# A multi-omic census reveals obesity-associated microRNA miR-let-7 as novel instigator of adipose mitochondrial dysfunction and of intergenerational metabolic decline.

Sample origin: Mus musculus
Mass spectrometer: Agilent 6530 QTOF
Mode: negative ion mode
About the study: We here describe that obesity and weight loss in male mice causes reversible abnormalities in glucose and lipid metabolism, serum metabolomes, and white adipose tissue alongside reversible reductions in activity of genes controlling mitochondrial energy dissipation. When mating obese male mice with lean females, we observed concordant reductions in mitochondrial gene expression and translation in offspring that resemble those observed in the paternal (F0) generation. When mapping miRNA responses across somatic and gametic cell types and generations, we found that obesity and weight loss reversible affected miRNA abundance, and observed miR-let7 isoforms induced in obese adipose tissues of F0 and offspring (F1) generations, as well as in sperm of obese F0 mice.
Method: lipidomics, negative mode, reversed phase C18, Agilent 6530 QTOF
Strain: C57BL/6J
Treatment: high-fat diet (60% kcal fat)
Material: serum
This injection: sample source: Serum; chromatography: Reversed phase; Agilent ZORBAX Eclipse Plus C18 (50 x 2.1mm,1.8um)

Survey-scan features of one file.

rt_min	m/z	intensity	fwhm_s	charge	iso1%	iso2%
4.13	377.099	1.3e3	5	-	-	-
4.13	285.180	1.2e3	6	-	-	-
4.13	294.179	1.1e3	12	-	-	-
4.14	1079.682	2.5e3	6	1	64	-
4.14	397.332	1.7e3	32	-	-	-
4.14	1037.486	1.5e3	5	1	68	-
4.14	1015.509	1.5e3	5	1	67	-
4.14	1185.528	1.4e3	6	1	57	-
4.14	894.580	1.2e3	4	1	82	80
4.15	918.613	2.5e3	6	1	55	23
4.15	277.184	2.2e3	27	-	-	-
4.15	397.334	2.0e3	6	1	34	-
4.15	1119.493	1.4e3	6	1	66	-
4.15	1037.496	1.3e3	6	1	78	-
4.15	403.123	1.2e3	33	-	-	-
4.15	389.290	2.2e3	148	-	-	-
4.15	101.934	1.5e3	49	-	-	-
4.16	197.050	2.1e3	24	-	-	-
4.17	795.523	1.3e3	12	1	61	-
4.17	121.034	1.3e3	4	-	-	-
4.18	718.545	1.3e3	6	1	53	-
4.19	101.005	1.7e3	2	-	-	-
4.19	819.521	1.7e3	9	1	52	-
4.19	432.362	1.7e3	3	-	-	-
4.19	917.553	1.4e3	7	-	-	-
4.19	1005.575	1.4e3	5	1	76	-
4.19	1424.827	1.1e3	8	1	77	-
4.20	225.007	2.3e3	10	-	-	-
4.20	269.089	1.5e3	13	-	-	-
4.20	195.083	1.4e3	2	-	-	-
4.20	685.521	1.4e3	7	-	-	-
4.20	203.032	1.2e3	13	-	-	-
4.20	160.061	1.1e3	29	-	-	-
4.20	239.097	3.2e3	23	-	-	-
4.20	941.537	2.9e3	13	1	51	26
4.20	923.577	2.8e3	6	1	63	25
4.20	340.126	1.7e3	27	-	-	-
4.20	999.558	1.2e3	7	1	43	-
4.20	377.091	1.2e3	2	-	-	-
4.20	1001.605	1.1e3	7	1	63	-
4.20	716.522	1.1e3	7	-	-	-
4.21	381.233	1.2e3	41	-	-	-
4.22	462.369	2.7e3	7	1	39	-
4.22	171.097	1.2e3	4	-	-	-
4.22	146.972	1.1e3	5	-	-	-
4.22	1023.539	1.1e3	15	1	62	-
4.24	151.000	1.8e3	36	-	-	-
4.25	309.279	1.1e3	10	-	-	-
4.25	197.050	1.9e3	27	-	-	-
4.25	209.005	1.7e3	10	-	-	-
4.25	827.504	1.3e3	3	-	-	-
4.25	352.214	1.2e3	36	-	-	-
4.25	378.104	1.1e3	9	-	-	-
4.26	907.537	2.3e3	6	1	55	-
4.26	1047.543	2.1e3	8	1	63	-
4.26	217.122	1.9e3	8	-	-	-
4.27	421.156	3.1e3	26	-	-	-
4.28	335.038	1.4e3	3	-	-	-
4.28	233.030	1.3e3	15	-	-	-
4.28	482.151	1.2e3	14	-	-	-
4.29	239.097	3.0e3	5	-	-	-
4.29	911.569	1.9e3	5	1	58	-
4.29	401.136	1.8e3	63	-	-	-
4.29	269.091	1.6e3	5	-	-	-
4.29	283.035	1.4e3	9	-	-	-
4.29	1129.543	1.2e3	7	1	78	-
4.30	779.587	1.7e3	7	1	63	-
4.30	101.004	2.0e3	12	-	-	-
4.30	195.086	1.3e3	3	-	-	-
4.30	431.169	1.1e3	6	-	-	-
4.31	829.567	2.6e3	6	1	61	-
4.31	291.008	2.5e3	63	-	-	-
4.32	253.032	1.5e3	32	-	-	-
4.32	769.506	1.2e3	5	1	47	-
4.32	499.370	1.1e3	5	-	-	-
4.33	712.534	1.2e3	7	-	-	-
4.33	467.308	1.1e3	18	-	-	-
4.33	378.102	1.1e3	3	-	-	-
4.33	221.007	1.1e3	7	-	-	-
4.34	777.575	2.8e3	6	1	47	-
4.34	161.046	1.2e3	23	-	-	-
4.34	730.544	1.2e3	6	1	51	-
4.34	878.620	1.9e3	6	1	62	-
4.34	195.088	1.4e3	6	-	-	-
4.35	847.535	1.8e3	7	1	62	-
4.35	628.498	1.2e3	7	-	-	-
4.36	113.072	2.6e3	30	-	-	-
4.36	589.451	1.6e3	6	-	-	-
4.37	239.094	3.1e3	5	-	-	-
4.37	616.497	2.5e3	7	1	50	23
4.37	423.145	1.8e3	36	-	-	-
4.37	633.033	1.6e3	19	-	-	-
4.39	285.181	1.4e3	25	-	-	-
4.39	917.542	1.3e3	7	-	-	-
4.41	785.578	1.9e3	8	-	-	-
4.41	953.538	1.2e3	6	1	72	-
4.42	721.502	1.2e3	5	1	57	-
4.43	767.539	2.3e3	12	-	-	-
4.43	887.562	1.2e3	5	1	64	-
4.44	358.998	1.3e3	25	-	-	-
4.44	146.974	1.2e3	15	-	-	-
4.45	461.363	3.0e3	6	-	-	-
4.45	393.297	1.7e3	8	-	-	-
4.45	397.338	1.2e3	14	-	-	-
4.47	874.581	2.1e3	6	1	48	-
4.47	709.020	1.9e3	77	-	-	-
4.47	892.548	1.1e3	5	-	-	-
4.47	792.558	1.1e3	6	-	-	-
4.48	482.152	1.1e3	3	-	-	-
4.49	223.142	1.5e3	7	-	-	-
4.49	401.130	1.3e3	5	-	-	-
4.50	712.920	2.5e3	5	2	69	-
4.50	233.028	1.4e3	4	-	-	-
4.50	160.976	1.2e3	11	-	-	-
4.50	455.013	1.2e3	13	-	-	-
4.51	101.001	1.8e3	5	-	-	-
4.51	203.029	1.4e3	19	-	-	-
4.51	311.169	1.4e3	46	-	-	-
4.52	913.583	3.1e3	5	1	61	-
4.52	373.011	2.1e3	80	-	-	-
4.52	209.005	1.4e3	16	-	-	-
4.52	365.264	1.2e3	18	-	-	-
4.53	113.073	2.5e3	9	-	-	-
4.53	1065.703	1.6e3	5	1	65	-
4.53	870.551	1.4e3	7	-	-	-
4.53	869.554	1.4e3	7	-	-	-
4.54	253.031	1.9e3	9	-	-	-
4.55	352.212	1.4e3	9	-	-	-
4.55	482.146	1.1e3	4	-	-	-
4.56	101.007	1.8e3	4	-	-	-
4.56	1165.581	1.4e3	6	1	65	-
4.56	212.101	1.2e3	10	-	-	-
4.57	341.111	3.2e3	60	1	20	-
4.57	1083.575	2.4e3	5	1	53	24
4.57	422.133	2.3e3	9	-	-	-
4.57	1089.594	2.1e3	6	1	58	-
4.57	696.540	1.7e3	8	1	49	-
4.57	283.037	1.6e3	10	-	-	-
4.57	829.544	1.4e3	3	-	-	-
4.57	285.181	1.3e3	17	-	-	-
4.57	172.031	1.2e3	5	-	-	-
4.57	219.006	1.2e3	7	-	-	-
4.57	1171.597	1.2e3	7	1	81	-
4.58	737.537	3.2e3	5	1	51	54
4.58	1001.575	2.5e3	6	1	59	33
4.58	181.071	2.3e3	38	-	-	-
4.58	375.179	1.9e3	8	1	35	-
4.58	335.035	1.7e3	17	-	-	-
4.58	300.012	1.3e3	14	-	-	-
4.58	151.001	1.3e3	3	-	-	-
4.59	400.147	2.9e3	46	-	-	-
4.59	860.595	2.2e3	6	-	-	-
4.59	738.539	1.9e3	5	-	-	-
4.59	155.001	1.9e3	23	-	-	-
4.59	337.231	1.8e3	3	-	-	-
4.59	756.561	1.5e3	9	1	55	-
4.59	195.084	1.3e3	18	-	-	-
4.59	294.179	1.3e3	18	-	-	-
4.59	819.539	1.3e3	6	1	50	-
4.59	160.062	1.2e3	13	-	-	-
4.59	821.582	1.2e3	2	-	-	-
4.59	269.091	1.5e3	10	-	-	-
4.59	1464.149	1.4e3	4	1	92	45
4.59	449.150	1.2e3	9	-	-	-
4.60	475.209	1.6e3	10	-	-	-
4.60	181.069	1.6e3	2	-	-	-
4.60	294.182	1.2e3	4	-	-	-
4.61	744.562	3.1e3	4	1	47	-
4.61	684.541	2.8e3	4	1	54	-
4.61	225.005	2.1e3	7	-	-	-
4.61	340.125	1.7e3	18	-	-	-
4.61	1025.553	1.4e3	4	-	-	-
4.61	411.349	1.3e3	29	-	-	-
4.62	292.029	1.2e3	9	-	-	-
4.63	776.585	2.4e3	11	1	55	-
4.63	798.539	1.8e3	7	1	79	-
4.63	513.335	1.3e3	6	1	45	-
4.63	720.521	1.1e3	5	-	-	-
4.63	557.457	1.9e3	16	-	-	-
4.63	807.600	1.1e3	7	-	-	-
4.64	890.566	2.9e3	6	-	-	-
4.64	1588.117	1.7e3	5	1	120	60
4.64	311.167	1.3e3	4	-	-	-
4.65	1022.528	1.1e3	7	-	-	-
4.67	831.561	2.7e3	4	-	-	-
4.68	779.562	2.3e3	6	1	47	-
4.68	754.540	1.5e3	8	-	-	-
4.68	983.523	1.9e3	8	1	60	-
4.68	876.552	1.1e3	6	-	-	-
4.69	1132.559	2.6e3	9	1	44	-
4.69	1021.528	1.6e3	10	-	-	-
4.69	1229.529	1.2e3	11	-	-	-
4.70	1147.525	3.0e3	9	1	61	-
4.70	806.595	2.5e3	9	-	-	-
4.70	454.118	2.5e3	17	-	-	-
4.70	455.111	1.3e3	7	-	-	-
4.71	997.564	1.6e3	10	-	-	-
4.72	653.513	1.2e3	6	-	-	-
4.73	753.539	2.0e3	10	-	-	-
4.73	1213.559	1.7e3	10	1	67	-
